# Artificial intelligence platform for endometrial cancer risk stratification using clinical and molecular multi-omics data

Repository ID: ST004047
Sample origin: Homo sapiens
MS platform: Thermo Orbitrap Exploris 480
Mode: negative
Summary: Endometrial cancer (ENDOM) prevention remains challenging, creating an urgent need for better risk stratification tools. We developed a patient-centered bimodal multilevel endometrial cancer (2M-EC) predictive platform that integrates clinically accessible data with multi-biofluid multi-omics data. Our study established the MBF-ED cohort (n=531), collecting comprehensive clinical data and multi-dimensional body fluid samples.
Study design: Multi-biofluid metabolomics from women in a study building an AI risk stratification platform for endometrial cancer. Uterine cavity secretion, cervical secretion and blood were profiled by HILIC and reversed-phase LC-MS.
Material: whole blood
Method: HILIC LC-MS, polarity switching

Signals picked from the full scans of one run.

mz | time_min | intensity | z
94.981 | 0.18 | 8.3e6 | -
94.981 | 0.27 | 8.6e6 | -
498.930 | 0.34 | 3.4e8 | 1
530.895 | 0.34 | 1.0e8 | 1
398.937 | 0.34 | 5.9e7 | -
252.002 | 0.34 | 1.2e7 | -
666.060 | 0.34 | 9.8e6 | 1
141.021 | 0.34 | 8.5e6 | -
244.908 | 0.35 | 3.9e7 | -
246.905 | 0.35 | 3.5e7 | -
148.953 | 0.35 | 3.3e7 | -
240.913 | 0.35 | 3.1e7 | -
90.010 | 0.35 | 2.2e7 | -
242.910 | 0.35 | 2.2e7 | -
253.083 | 0.35 | 2.2e7 | -
220.941 | 0.35 | 1.8e7 | -
79.957 | 0.35 | 1.7e7 | -
495.315 | 0.35 | 1.4e7 | -
248.902 | 0.35 | 1.1e7 | -
163.948 | 0.35 | 1.1e7 | -
556.983 | 0.35 | 9.8e6 | -
259.010 | 0.36 | 1.2e9 | 2
188.986 | 0.36 | 4.8e8 | 1
213.023 | 0.36 | 2.4e8 | 1
437.055 | 0.36 | 1.5e8 | 1
439.071 | 0.36 | 1.2e8 | 1
204.981 | 0.36 | 1.2e8 | 1
203.002 | 0.36 | 1.1e8 | 1
260.007 | 0.36 | 8.4e7 | 2
230.997 | 0.36 | 5.1e7 | -
337.039 | 0.36 | 4.9e7 | 1
218.997 | 0.36 | 4.0e7 | -
217.018 | 0.36 | 3.8e7 | -
418.974 | 0.36 | 3.1e7 | -
93.009 | 0.36 | 2.9e7 | -
219.031 | 0.36 | 2.7e7 | -
509.331 | 0.36 | 2.6e7 | -
421.060 | 0.36 | 2.2e7 | -
468.970 | 0.36 | 2.2e7 | -
541.009 | 0.36 | 1.9e7 | -
229.018 | 0.36 | 1.8e7 | -
234.984 | 0.36 | 1.8e7 | -
257.082 | 0.36 | 1.6e7 | -
518.967 | 0.36 | 1.3e7 | -
324.904 | 0.36 | 1.2e7 | -
133.066 | 0.36 | 9.6e6 | -
187.007 | 0.38 | 3.6e9 | 1
201.023 | 0.38 | 2.4e9 | 1
199.007 | 0.38 | 3.5e8 | 1
368.977 | 0.38 | 1.7e8 | 1
107.050 | 0.38 | 9.9e7 | 1
215.002 | 0.38 | 4.9e7 | -
119.050 | 0.38 | 3.0e7 | -
243.033 | 0.38 | 2.6e7 | -
109.029 | 0.38 | 1.9e7 | -
412.966 | 0.38 | 1.7e7 | -
352.086 | 0.38 | 1.5e7 | -
232.994 | 0.38 | 1.3e7 | -
172.991 | 0.39 | 2.6e9 | 1
293.179 | 0.39 | 1.4e8 | 1
309.174 | 0.39 | 8.2e7 | 1
337.205 | 0.39 | 3.6e7 | 1
465.304 | 0.39 | 3.1e7 | 1
173.991 | 0.39 | 1.9e7 | -
351.054 | 0.39 | 1.0e7 | -
228.010 | 0.39 | 9.3e6 | -
266.018 | 0.40 | 1.2e9 | 2
265.148 | 0.40 | 3.9e8 | 1
453.086 | 0.40 | 2.4e8 | 1
353.034 | 0.40 | 2.4e8 | 1
267.016 | 0.40 | 8.1e7 | 2
321.044 | 0.40 | 4.9e7 | 1
273.077 | 0.40 | 4.9e7 | 1
153.019 | 0.40 | 3.1e7 | -
381.232 | 0.40 | 1.9e7 | -
227.997 | 0.40 | 1.3e7 | -
452.078 | 0.40 | 1.3e7 | -
555.024 | 0.40 | 1.3e7 | -
226.039 | 0.40 | 1.1e7 | -
126.905 | 0.41 | 2.1e8 | -
473.283 | 0.41 | 5.7e7 | 1
479.284 | 0.41 | 5.3e7 | 1
353.200 | 0.41 | 4.9e7 | 1
245.049 | 0.41 | 3.5e7 | -
351.163 | 0.41 | 3.4e7 | 1
491.284 | 0.41 | 2.7e7 | -
481.299 | 0.41 | 1.5e7 | -
397.170 | 0.41 | 1.5e7 | -
226.018 | 0.41 | 1.3e7 | -
310.135 | 0.41 | 9.1e6 | -
367.158 | 0.42 | 8.1e9 | 1
212.002 | 0.42 | 3.1e9 | 1
325.184 | 0.42 | 3.3e8 | 1
311.169 | 0.42 | 3.2e8 | 1
395.190 | 0.42 | 2.4e8 | 1
339.200 | 0.42 | 2.1e8 | 1
427.216 | 0.42 | 1.3e8 | -
80.965 | 0.42 | 2.4e7 | -
132.045 | 0.42 | 1.3e7 | -
602.149 | 0.42 | 1.0e7 | -
188.002 | 0.42 | 9.5e6 | -
495.279 | 0.42 | 9.5e6 | -
580.168 | 0.42 | 9.0e6 | -
369.174 | 0.43 | 2.7e9 | 1
297.153 | 0.43 | 1.4e8 | 1
202.079 | 0.43 | 9.8e7 | -
735.324 | 0.43 | 2.3e7 | 1
280.124 | 0.43 | 2.0e7 | -
365.143 | 0.43 | 1.1e7 | -
737.340 | 0.44 | 1.9e7 | 1
112.986 | 0.45 | 2.0e9 | 1
397.205 | 0.45 | 3.9e8 | 1
248.960 | 0.45 | 1.6e7 | -
226.978 | 0.45 | 1.0e7 | -
69.999 | 0.45 | 8.8e6 | -
129.056 | 0.48 | 4.3e8 | 1
399.221 | 0.48 | 1.8e8 | 1
245.067 | 0.48 | 8.3e7 | 2
82.954 | 0.48 | 1.4e7 | -
443.211 | 0.48 | 1.4e7 | -
321.174 | 0.49 | 8.4e6 | -
238.077 | 0.50 | 1.7e9 | 2
115.040 | 0.50 | 3.6e8 | 1
477.162 | 0.50 | 1.4e8 | 1
239.075 | 0.50 | 1.3e8 | 2
379.195 | 0.50 | 7.3e7 | 1
371.190 | 0.50 | 5.5e7 | 1
411.185 | 0.50 | 3.4e7 | 1
246.075 | 0.50 | 1.6e7 | -
381.175 | 0.50 | 1.3e7 | 1
96.960 | 0.50 | 1.2e7 | -
477.664 | 0.50 | 9.0e6 | 1
91.030 | 0.50 | 8.6e6 | -
383.153 | 0.51 | 6.1e8 | 1
240.082 | 0.51 | 3.0e7 | 2
385.205 | 0.51 | 2.0e7 | 1
218.997 | 0.51 | 1.6e7 | -
239.085 | 0.52 | 5.0e8 | 2
385.169 | 0.52 | 7.0e7 | 1
479.178 | 0.52 | 3.7e7 | 1
231.051 | 0.52 | 3.1e7 | 2
381.211 | 0.52 | 1.4e7 | -
207.012 | 0.52 | 1.4e7 | -
223.028 | 0.52 | 1.3e7 | -
274.192 | 0.52 | 1.0e7 | -
227.997 | 0.53 | 1.0e7 | -
549.289 | 0.53 | 9.7e6 | 1
413.200 | 0.55 | 2.3e8 | 1
101.024 | 0.55 | 1.4e7 | -
249.007 | 0.55 | 1.0e7 | 1
429.195 | 0.55 | 9.5e6 | -
388.253 | 0.56 | 2.3e7 | 1
386.237 | 0.57 | 2.2e7 | 1
461.131 | 0.58 | 1.4e8 | 1
362.237 | 0.58 | 1.4e7 | -
224.062 | 0.60 | 1.6e9 | 2
230.062 | 0.60 | 1.5e9 | 2
449.131 | 0.60 | 2.6e8 | 1
225.059 | 0.60 | 1.3e8 | 2
231.060 | 0.60 | 1.1e8 | 2
351.163 | 0.60 | 9.6e7 | 1
381.174 | 0.60 | 9.1e7 | 1
363.163 | 0.60 | 5.9e7 | 1
455.131 | 0.60 | 3.1e7 | 2
449.632 | 0.60 | 2.3e7 | -
200.014 | 0.60 | 1.9e7 | 1
466.122 | 0.60 | 9.6e6 | 2
232.059 | 0.61 | 1.2e8 | 2
415.216 | 0.61 | 3.5e7 | 1
297.055 | 0.61 | 2.0e7 | -
465.126 | 0.61 | 1.3e7 | -
359.081 | 0.62 | 1.1e7 | -
225.070 | 0.63 | 1.2e8 | 2
337.311 | 0.63 | 2.3e7 | 1
451.147 | 0.63 | 1.6e7 | -
182.046 | 0.63 | 1.5e7 | -
435.348 | 0.63 | 1.2e7 | -
226.067 | 0.63 | 1.1e7 | -
309.280 | 0.64 | 1.1e8 | 1
331.264 | 0.64 | 4.6e7 | 1
294.619 | 0.64 | 3.8e7 | 2
471.113 | 0.64 | 1.3e7 | -
287.612 | 0.64 | 8.8e6 | -
87.009 | 0.65 | 5.9e8 | 1
254.090 | 0.65 | 5.8e7 | 2
254.982 | 0.65 | 1.9e7 | -
114.020 | 0.65 | 1.7e7 | -
549.289 | 0.65 | 1.3e7 | 1
239.997 | 0.65 | 8.4e6 | -
281.248 | 0.66 | 5.2e9 | 1
327.233 | 0.66 | 1.2e9 | 1
303.233 | 0.66 | 6.3e8 | 1
413.200 | 0.66 | 1.5e8 | 1
307.264 | 0.66 | 1.2e8 | 1
329.249 | 0.66 | 1.2e8 | 1
305.249 | 0.66 | 1.0e8 | 1
263.023 | 0.66 | 9.1e7 | 1
401.200 | 0.66 | 3.9e7 | 1
329.176 | 0.66 | 3.6e7 | 1
421.155 | 0.66 | 3.3e7 | 1
